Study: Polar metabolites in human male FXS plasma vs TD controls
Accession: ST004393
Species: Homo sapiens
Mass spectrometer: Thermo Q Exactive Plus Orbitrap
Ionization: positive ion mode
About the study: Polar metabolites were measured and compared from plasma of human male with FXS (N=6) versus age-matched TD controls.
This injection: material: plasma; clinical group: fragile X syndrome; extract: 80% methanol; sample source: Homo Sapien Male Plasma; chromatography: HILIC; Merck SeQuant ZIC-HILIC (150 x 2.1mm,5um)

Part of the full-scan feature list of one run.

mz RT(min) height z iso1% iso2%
136.097 15.24 4.5e4 - - -
230.150 15.29 5.2e4 - - -
136.076 15.29 3.9e4 - - -
188.092 15.32 4.7e4 - - -
139.106 15.32 4.3e4 - - -
97.040 15.32 4.1e4 - - -
120.066 15.34 4.8e4 - - -
126.103 15.36 2.4e5 - - -
140.082 15.36 4.7e4 - - -
375.013 15.36 4.1e4 - - -
272.185 15.39 4.2e4 - - -
182.024 15.41 4.3e4 - - -
75.094 15.41 4.0e4 - - -
156.102 15.44 4.6e4 - - -
120.081 15.44 4.3e4 - - -
89.073 15.46 5.2e4 - - -
91.095 15.46 5.2e4 - - -
225.144 15.46 4.9e4 - - -
101.060 15.46 4.4e4 - - -
374.903 15.49 4.3e4 - - -
199.108 15.53 5.2e4 - - -
149.013 15.56 4.9e4 - - -
915.520 15.56 4.2e4 - - -
346.981 15.58 5.1e4 - - -
278.994 15.58 4.2e4 - - -
74.099 15.61 6.3e4 - - -
118.091 15.61 5.9e4 - - -
239.160 15.61 5.0e4 - - -
101.116 15.63 4.7e4 - - -
142.106 15.63 4.3e4 - - -
250.051 15.65 4.8e4 - - -
144.102 15.65 4.5e4 - - -
218.984 15.68 4.1e4 - - -
966.551 15.70 7.2e4 - - -
119.060 15.70 4.8e4 - - -
165.102 15.70 4.5e4 - - -
293.934 15.70 4.3e4 - - -
182.023 15.70 4.0e4 - - -
124.112 15.70 3.8e4 - - -
173.092 15.73 6.1e4 - - -
120.081 15.73 5.7e4 - - -
139.106 15.73 5.3e4 - - -
915.894 15.73 4.1e4 - - -
657.234 15.73 4.1e4 - - -
74.099 15.80 7.7e4 - - -
118.083 15.80 6.3e4 - - -
195.113 15.80 5.8e4 - - -
161.128 15.80 5.7e4 - - -
170.081 15.80 4.8e4 - - -
123.060 15.80 4.5e4 - - -
122.086 15.80 4.1e4 - - -
89.060 15.82 7.9e4 - - -
126.103 15.85 3.0e5 - - -
119.086 15.85 1.0e5 - - -
88.079 15.87 9.4e4 - - -
105.106 15.87 7.4e4 - - -
71.069 15.87 4.8e4 - - -
133.079 15.87 4.0e4 - - -
79.042 15.90 4.8e4 - - -
172.112 15.90 4.5e4 - - -
203.007 15.90 4.4e4 - - -
102.013 15.90 4.3e4 - - -
119.086 15.92 9.7e4 - - -
188.139 15.92 4.8e4 - - -
375.013 15.92 4.2e4 - - -
316.190 15.94 4.4e4 - - -
233.915 15.97 4.1e4 - - -
142.106 15.99 5.1e4 - - -
124.112 16.02 4.1e4 - - -
293.934 16.04 5.0e4 - - -
185.165 16.04 4.3e4 - - -
148.108 16.06 4.9e4 - - -
167.118 16.09 5.3e4 - - -
182.092 16.11 4.3e4 - - -
158.117 16.11 3.8e4 - - -
128.107 16.14 4.7e4 - - -
272.185 16.16 4.5e4 - - -
109.101 16.16 3.8e4 - - -
168.138 16.19 5.0e4 - - -
123.092 16.19 4.3e4 - - -
97.084 16.21 4.6e4 - - -
100.040 16.21 4.3e4 - - -
148.116 16.21 4.1e4 - - -
198.124 16.21 4.0e4 - - -
122.077 16.21 3.9e4 - - -
360.150 16.23 4.2e4 - - -
250.176 16.26 5.5e4 - - -
211.108 16.26 4.6e4 - - -
119.085 16.28 1.1e5 - - -
193.122 16.28 4.6e4 - - -
172.169 16.31 4.2e4 - - -
101.116 16.35 4.0e4 - - -
